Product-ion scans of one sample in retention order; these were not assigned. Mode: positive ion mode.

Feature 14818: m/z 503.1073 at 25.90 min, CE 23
63.9047:29 152.0440:22 173.9522:24 281.0511:44 293.9276:28 299.0615:100 359.0289:28 415.0362:64 431.8657:24

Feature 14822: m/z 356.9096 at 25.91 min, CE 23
64.0630:100 259.1921:98 349.0029:90 351.0114:92

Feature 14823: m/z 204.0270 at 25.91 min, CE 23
62.0347:17 119.0551:16 185.7751:16 204.0268:100

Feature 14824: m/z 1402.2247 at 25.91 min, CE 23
202.0889:100 215.0072:50 306.7505:55 343.8305:57 344.4254:66 653.1316:58 1060.2567:81 1291.4877:71 1346.3711:57

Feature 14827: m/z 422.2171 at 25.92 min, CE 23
54.7038:77 56.5414:84 82.8004:78 84.8952:73 88.9782:70 184.6552:80 207.5995:79 243.3937:83 396.0227:100

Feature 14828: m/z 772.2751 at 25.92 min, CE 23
87.1184:77 113.1135:74 160.1058:77 209.2143:67 239.0944:100 395.7272:87 544.9494:85 602.2957:80

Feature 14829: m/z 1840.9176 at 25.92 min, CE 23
153.0930:50 157.1111:56 202.0890:100 202.9898:50 237.0753:54 349.4886:55 365.5775:55 768.9468:62 871.1542:68 1216.6255:63

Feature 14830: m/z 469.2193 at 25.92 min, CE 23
53.0254:32 179.9160:32 188.8460:35 245.0878:34 469.2200:100

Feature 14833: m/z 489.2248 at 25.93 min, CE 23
106.0004:7 110.9939:8 129.0284:7 268.8137:7 351.1096:8 489.2247:100

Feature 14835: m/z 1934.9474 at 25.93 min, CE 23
202.0658:82 202.0889:100 359.9632:51 550.4161:52 618.4252:48 717.4940:50 749.0957:57 841.6641:51 1297.2837:52

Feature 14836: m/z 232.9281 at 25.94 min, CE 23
76.0590:51 98.0594:58 100.9941:45 192.9252:48 198.1586:53 202.0658:97 202.0890:100 210.2688:50

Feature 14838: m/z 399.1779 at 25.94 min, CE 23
84.0363:3 202.0656:5 267.8300:2 302.9131:3 399.1777:100

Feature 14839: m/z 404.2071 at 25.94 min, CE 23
65.9175:78 88.9781:100 101.9730:92 163.8205:76 249.8147:82 350.8264:97 386.3725:81

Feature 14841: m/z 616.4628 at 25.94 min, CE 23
68.0790:50 83.9768:54 190.2302:52 202.0891:100 511.7682:52 589.3037:56

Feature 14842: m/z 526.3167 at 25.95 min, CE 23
98.6195:83 108.2112:90 162.5668:86 245.1541:80 305.6094:83 318.0998:96 321.2326:100

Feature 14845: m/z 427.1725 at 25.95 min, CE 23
54.5030:17 58.4364:19 133.6783:22 209.3237:18 220.7486:18 240.6680:17 427.1739:100

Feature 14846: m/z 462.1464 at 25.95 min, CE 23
52.0825:97 54.9711:95 148.1453:90 152.8044:89 193.1541:82 362.2841:100 406.0865:97

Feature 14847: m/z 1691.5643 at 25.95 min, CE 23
154.4011:100 174.5734:78 185.0089:74 225.6736:81 235.2860:74 256.2753:73 420.9715:88 1228.4969:79

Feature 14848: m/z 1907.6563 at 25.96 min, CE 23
168.7234:100 189.8278:82 237.5616:94 301.7672:89 559.2590:89 578.9272:94

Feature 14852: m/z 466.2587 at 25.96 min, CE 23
50.0079:74 50.9036:80 53.0518:79 54.0164:100 87.8801:82 171.9274:86 290.7559:90

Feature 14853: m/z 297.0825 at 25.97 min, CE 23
102.9933:92 112.8065:89 115.8472:100 125.3557:83 173.6435:79 198.2622:99 246.3846:92

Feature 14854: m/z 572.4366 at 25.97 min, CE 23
88.9781:100 115.9211:58 134.1164:53 266.9168:72 343.3221:63 390.2257:70 448.8997:67

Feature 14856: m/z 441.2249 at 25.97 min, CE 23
202.0658:7 313.7888:4 332.0657:5 368.8970:4 418.9061:4 428.1089:4 441.2244:100

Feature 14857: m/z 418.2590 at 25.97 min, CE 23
55.4651:100 56.3116:89 56.4259:89 76.4646:91 79.8810:93 115.6807:91 125.2928:89 126.6866:88 136.1583:94 277.0368:93

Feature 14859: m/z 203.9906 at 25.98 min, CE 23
46.0069:14 54.0726:14 65.9800:15 69.9017:14 88.9782:16 99.1323:13 137.8886:14 140.0412:13 203.9906:100

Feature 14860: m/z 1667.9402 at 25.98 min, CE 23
255.5096:96 303.4343:93 352.1394:80 473.0319:83 484.1243:76 566.3790:90 661.9966:95 694.5143:81 695.2454:86 1033.0536:100

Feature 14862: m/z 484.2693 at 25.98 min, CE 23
64.9943:35 117.0690:37 141.9001:35 217.8693:35 463.6773:39 484.2754:100

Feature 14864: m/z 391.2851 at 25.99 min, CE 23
51.9646:83 106.3526:88 107.4488:81 108.3409:75 114.3204:83 119.4310:81 173.3419:75 214.9838:100

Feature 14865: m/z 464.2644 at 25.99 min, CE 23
100.9235:42 182.7780:43 202.0657:100 254.1393:45

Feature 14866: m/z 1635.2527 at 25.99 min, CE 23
389.2149:96 431.3898:100 754.7057:84 1154.1226:91 1278.1691:85

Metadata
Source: Homo sapiens
Instrument: Thermo Orbitrap Exploris 240
Sample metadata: material: cultured fibroblast cells; strain: HFF-hTERT fibroblasts; treatment: mock infection; time: 48 hours post infection; chromatography: Reversed phase; Phenomenex Kinetex C18 (100 x 2.1mm,2.6um)
Data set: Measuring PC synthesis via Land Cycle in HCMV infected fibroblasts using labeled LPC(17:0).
